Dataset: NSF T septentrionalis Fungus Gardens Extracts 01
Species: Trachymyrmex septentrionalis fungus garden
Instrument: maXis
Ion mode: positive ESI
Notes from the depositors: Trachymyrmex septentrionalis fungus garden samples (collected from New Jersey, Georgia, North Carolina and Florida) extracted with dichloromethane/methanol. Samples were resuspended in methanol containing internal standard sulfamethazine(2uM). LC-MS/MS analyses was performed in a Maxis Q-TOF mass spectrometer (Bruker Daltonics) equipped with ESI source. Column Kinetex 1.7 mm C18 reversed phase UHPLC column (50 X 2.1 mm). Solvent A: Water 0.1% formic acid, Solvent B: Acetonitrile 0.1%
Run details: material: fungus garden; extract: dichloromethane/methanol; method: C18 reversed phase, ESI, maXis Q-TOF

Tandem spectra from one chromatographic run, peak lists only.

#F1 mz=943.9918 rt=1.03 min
(268.095,16)
(327.017,21)
(545.253,16)
(584.484,17)
(585.337,16)
(658.945,15)
(671.711,18)
(673.414,16)
(922.005,17)
(943.988,100)

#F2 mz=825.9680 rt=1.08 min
(276.046,9)
(464.474,9)
(487.039,9)
(515.965,9)
(523.034,9)
(523.573,13)
(539.133,9)
(576.064,11)
(823.051,11)
(825.973,100)

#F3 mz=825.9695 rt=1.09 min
(341.136,8)
(395.118,9)
(470.981,10)
(483.936,11)
(513.525,9)
(542.998,8)
(610.108,8)
(810.750,10)
(822.027,10)
(825.968,100)

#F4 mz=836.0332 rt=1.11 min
(187.069,14)
(285.124,14)
(408.051,16)
(408.977,15)
(477.078,16)
(507.014,18)
(550.045,19)
(807.999,100)
(809.015,16)
(836.032,38)

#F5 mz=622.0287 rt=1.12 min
(204.998,10)
(258.023,9)
(307.002,11)
(333.949,14)
(362.133,10)
(387.902,9)
(505.240,9)
(539.996,12)
(558.013,9)
(622.027,100)

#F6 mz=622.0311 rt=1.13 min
(194.970,15)
(278.957,11)
(348.992,13)
(413.966,8)
(458.997,9)
(490.081,9)
(509.084,12)
(540.017,12)
(589.843,11)
(622.027,100)

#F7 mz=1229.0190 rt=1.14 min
(295.126,14)
(305.135,21)
(309.186,22)
(559.433,26)
(780.991,18)
(833.440,18)
(837.458,21)
(883.972,21)
(1010.748,15)
(1229.009,100)

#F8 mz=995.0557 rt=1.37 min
(291.189,11)
(489.490,9)
(497.846,9)
(631.514,9)
(649.839,12)
(668.476,10)
(684.491,12)
(731.013,9)
(756.927,8)
(922.010,100)

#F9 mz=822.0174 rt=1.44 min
(246.081,13)
(411.000,20)
(458.172,13)
(460.987,19)
(494.887,17)
(509.006,15)
(534.069,14)
(564.975,22)
(631.305,14)
(822.023,100)

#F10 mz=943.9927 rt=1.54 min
(327.134,11)
(516.911,11)
(621.526,12)
(647.981,11)
(686.754,11)
(746.205,11)
(773.758,12)
(787.067,12)
(869.991,10)
(943.996,100)

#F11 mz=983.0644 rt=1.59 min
(313.123,10)
(436.425,12)
(468.885,14)
(505.219,8)
(667.174,10)
(766.407,10)
(900.898,9)
(922.014,100)
(923.019,44)
(924.003,12)

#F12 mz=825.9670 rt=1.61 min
(285.026,9)
(335.039,8)
(411.070,9)
(430.929,10)
(484.933,8)
(496.096,7)
(754.307,7)
(822.014,25)
(823.041,9)
(825.961,100)

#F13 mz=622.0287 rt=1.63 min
(268.936,11)
(301.072,11)
(359.032,8)
(385.092,10)
(410.944,9)
(455.510,8)
(525.916,9)
(540.022,14)
(558.061,9)
(622.027,100)

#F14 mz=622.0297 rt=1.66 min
(224.057,11)
(272.043,10)
(436.810,10)
(455.991,12)
(472.994,8)
(477.987,13)
(503.063,10)
(540.007,10)
(576.039,9)
(622.030,100)

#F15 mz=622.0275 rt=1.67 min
(293.086,13)
(305.101,11)
(331.953,11)
(357.032,12)
(387.050,12)
(397.982,14)
(437.009,15)
(503.928,13)
(507.865,16)
(622.025,100)

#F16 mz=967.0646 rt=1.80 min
(306.082,14)
(391.030,21)
(408.026,22)
(463.938,16)
(646.863,16)
(668.199,15)
(671.419,17)
(713.067,19)
(849.005,19)
(922.010,100)

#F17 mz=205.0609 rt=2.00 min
(205.063,100)

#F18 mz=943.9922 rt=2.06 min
(322.129,9)
(424.466,13)
(498.491,10)
(518.902,9)
(649.503,10)
(678.106,11)
(725.920,10)
(779.732,10)
(804.741,11)
(943.995,100)

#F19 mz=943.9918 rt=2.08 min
(398.056,11)
(419.464,12)
(433.476,10)
(443.000,14)
(469.062,10)
(480.977,19)
(541.013,12)
(701.039,12)
(901.997,10)
(943.992,100)

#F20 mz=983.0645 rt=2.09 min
(236.901,18)
(273.135,18)
(406.996,16)
(407.166,16)
(615.035,16)
(691.507,17)
(770.560,19)
(922.001,100)
(943.993,15)
(962.364,15)

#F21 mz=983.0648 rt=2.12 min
(416.933,16)
(552.413,12)
(632.496,12)
(672.034,12)
(769.498,12)
(858.059,13)
(922.016,100)
(923.009,18)
(929.206,13)
(946.020,12)

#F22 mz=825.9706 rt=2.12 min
(281.132,9)
(442.075,8)
(538.995,8)
(616.120,8)
(639.947,8)
(693.972,9)
(714.502,9)
(821.786,9)
(823.017,13)
(825.968,100)

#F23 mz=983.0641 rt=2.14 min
(357.078,11)
(445.502,10)
(555.608,9)
(598.879,9)
(754.309,13)
(768.986,12)
(922.013,100)
(922.270,9)
(923.022,10)
(943.988,18)

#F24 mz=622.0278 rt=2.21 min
(233.105,11)
(259.020,11)
(347.028,12)
(396.479,11)
(398.096,10)
(475.976,10)
(476.027,12)
(477.993,16)
(537.044,10)
(622.027,100)

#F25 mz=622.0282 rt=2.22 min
(229.082,13)
(297.096,12)
(345.905,12)
(358.909,21)
(438.983,12)
(451.509,11)
(465.068,12)
(477.994,20)
(540.017,12)
(622.031,100)

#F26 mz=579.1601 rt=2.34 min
(184.070,12)
(217.082,11)
(277.155,12)
(279.057,10)
(285.034,12)
(301.075,100)
(321.175,15)
(389.061,10)
(405.008,10)
(558.169,13)

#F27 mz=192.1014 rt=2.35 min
(192.102,100)

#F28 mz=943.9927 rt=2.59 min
(279.110,13)
(424.466,19)
(546.005,16)
(610.576,13)
(613.124,13)
(616.478,13)
(788.495,15)
(836.616,12)
(842.609,15)
(944.000,100)

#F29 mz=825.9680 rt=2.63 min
(230.083,17)
(279.092,16)
(292.042,15)
(322.194,19)
(441.101,14)
(474.000,14)
(623.626,15)
(631.162,15)
(822.026,19)
(825.969,100)

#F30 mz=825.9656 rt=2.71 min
(205.050,12)
(301.004,11)
(345.050,11)
(391.056,11)
(520.479,12)
(521.124,10)
(566.110,10)
(566.195,9)
(822.010,23)
(825.967,100)

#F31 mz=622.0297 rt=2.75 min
(205.013,14)
(239.123,15)
(297.072,15)
(338.958,16)
(395.078,14)
(441.183,16)
(473.519,17)
(477.993,18)
(540.010,20)
(622.027,100)

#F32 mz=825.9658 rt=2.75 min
(306.020,48)
(358.078,53)
(361.125,37)
(475.131,43)
(478.977,44)
(497.118,37)
(551.182,45)
(621.054,52)
(732.537,40)
(822.015,100)

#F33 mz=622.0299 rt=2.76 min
(255.077,12)
(260.027,11)
(306.100,11)
(341.130,14)
(368.456,13)
(384.193,13)
(485.137,12)
(486.981,12)
(540.011,27)
(622.026,100)

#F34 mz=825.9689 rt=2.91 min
(413.151,15)
(481.243,13)
(503.392,13)
(506.095,14)
(630.952,15)
(644.628,18)
(692.215,14)
(753.219,13)
(822.008,17)
(825.971,100)

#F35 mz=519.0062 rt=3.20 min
(199.160,21)
(239.084,21)
(263.052,18)
(291.066,18)
(368.969,19)
(376.182,18)
(442.493,24)
(498.284,17)
(516.295,100)
(517.292,56)

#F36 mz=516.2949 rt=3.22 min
(209.013,16)
(227.101,18)
(389.136,15)
(427.270,17)
(436.260,17)
(439.140,16)
(453.056,16)
(513.204,22)
(513.267,16)
(516.298,100)

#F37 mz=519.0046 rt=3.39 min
(270.089,57)
(345.133,90)
(359.164,61)
(366.115,54)
(389.256,59)
(406.251,65)
(424.467,82)
(433.485,59)
(437.291,59)
(499.271,100)

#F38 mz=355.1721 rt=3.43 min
(171.079,17)
(181.058,18)
(187.146,18)
(189.159,16)
(193.085,18)
(203.056,19)
(231.081,17)
(233.075,17)
(251.133,17)
(355.167,100)

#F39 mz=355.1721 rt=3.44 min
(176.069,12)
(203.051,16)
(203.109,12)
(217.970,9)
(237.073,10)
(237.116,14)
(243.139,10)
(244.114,9)
(329.981,11)
(355.171,100)

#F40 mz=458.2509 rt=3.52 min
(177.127,10)
(179.083,9)
(184.073,100)
(227.081,9)
(294.040,9)
(307.155,10)
(331.148,11)
(397.206,10)
(426.223,10)
(456.276,9)

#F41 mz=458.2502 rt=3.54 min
(184.071,100)
(185.130,22)
(203.147,30)
(231.150,35)
(243.154,23)
(306.067,19)
(322.056,21)
(365.198,21)
(366.286,20)
(456.299,23)

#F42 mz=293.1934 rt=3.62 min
(189.111,22)
(191.082,22)
(207.086,26)
(212.096,87)
(230.106,100)
(248.116,99)
(255.088,26)
(257.118,51)
(259.063,21)
(277.108,21)

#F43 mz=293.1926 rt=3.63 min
(184.113,7)
(193.122,13)
(194.086,9)
(212.096,16)
(221.096,11)
(230.105,100)
(231.108,12)
(239.107,8)
(248.121,34)
(257.118,18)

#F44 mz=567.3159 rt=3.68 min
(187.110,25)
(277.107,30)
(380.164,31)
(421.251,28)
(485.294,23)
(486.298,27)
(492.005,25)
(503.298,100)
(504.303,27)
(565.281,24)

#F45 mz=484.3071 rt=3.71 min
(209.113,12)
(220.133,18)
(276.082,12)
(391.192,11)
(421.216,14)
(421.276,11)
(466.296,25)
(468.311,55)
(482.286,14)
(484.307,100)

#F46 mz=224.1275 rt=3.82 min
(179.117,5)
(181.066,11)
(194.083,59)
(195.086,39)
(196.088,12)
(208.030,11)
(209.015,11)
(209.099,12)
(216.985,8)
(224.126,100)

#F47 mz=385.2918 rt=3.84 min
(184.117,9)
(191.017,12)
(237.992,9)
(238.152,10)
(270.195,12)
(272.143,13)
(273.088,11)
(277.121,9)
(295.189,10)
(385.289,100)

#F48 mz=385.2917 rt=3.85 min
(181.041,10)
(187.177,10)
(188.036,14)
(219.048,12)
(240.736,10)
(311.163,13)
(313.141,10)
(343.124,12)
(349.092,13)
(385.291,100)

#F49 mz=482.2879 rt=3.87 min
(181.088,19)
(184.079,20)
(269.093,15)
(279.072,15)
(321.180,14)
(440.312,25)
(466.202,15)
(466.291,32)
(467.295,16)
(482.290,100)

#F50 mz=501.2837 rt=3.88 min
(177.125,34)
(201.123,70)
(204.109,35)
(217.121,46)
(249.164,65)
(279.176,45)
(321.214,35)
(401.228,41)
(467.281,66)
(485.284,100)

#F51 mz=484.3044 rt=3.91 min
(179.087,14)
(211.131,14)
(231.139,23)
(300.134,13)
(303.199,15)
(311.153,15)
(381.243,14)
(438.203,14)
(466.298,24)
(484.303,100)

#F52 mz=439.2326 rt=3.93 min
(205.128,19)
(225.083,30)
(233.155,19)
(257.106,22)
(279.170,16)
(315.161,18)
(341.160,18)
(395.191,18)
(396.111,15)
(439.230,100)

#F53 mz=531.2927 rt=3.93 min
(217.122,26)
(243.102,40)
(279.066,33)
(297.076,100)
(331.136,30)
(341.062,57)
(363.106,28)
(413.151,35)
(459.243,32)
(529.308,61)

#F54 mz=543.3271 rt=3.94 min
(209.081,7)
(219.077,6)
(311.159,7)
(367.239,7)
(369.106,7)
(369.207,7)
(540.268,8)
(541.266,8)
(541.314,8)
(543.331,100)

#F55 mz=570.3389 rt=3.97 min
(184.073,100)
(185.074,26)
(233.114,21)
(282.097,21)
(298.121,19)
(405.237,26)
(413.181,18)
(417.905,20)
(529.306,22)
(568.166,19)

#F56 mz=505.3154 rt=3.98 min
(189.123,29)
(201.123,46)
(217.120,100)
(227.145,32)
(231.135,30)
(239.101,24)
(299.164,25)
(405.272,23)
(439.285,26)
(469.298,26)

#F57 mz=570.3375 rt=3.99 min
(175.152,12)
(184.072,100)
(227.143,16)
(289.107,12)
(301.173,12)
(383.656,13)
(452.228,16)
(467.178,13)
(550.212,12)
(568.172,15)

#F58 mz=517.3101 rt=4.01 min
(199.115,37)
(201.128,34)
(223.151,33)
(233.114,36)
(279.111,43)
(453.262,31)
(455.283,32)
(502.284,29)
(515.294,100)
(517.310,54)

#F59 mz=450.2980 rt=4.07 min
(194.113,6)
(223.126,8)
(245.119,6)
(247.106,7)
(264.179,7)
(267.116,7)
(414.284,8)
(432.285,11)
(435.270,7)
(450.300,100)

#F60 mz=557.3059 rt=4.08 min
(171.109,21)
(178.042,18)
(262.129,20)
(288.141,20)
(307.204,19)
(514.319,20)
(521.222,27)
(555.248,19)
(555.292,100)
(557.301,67)
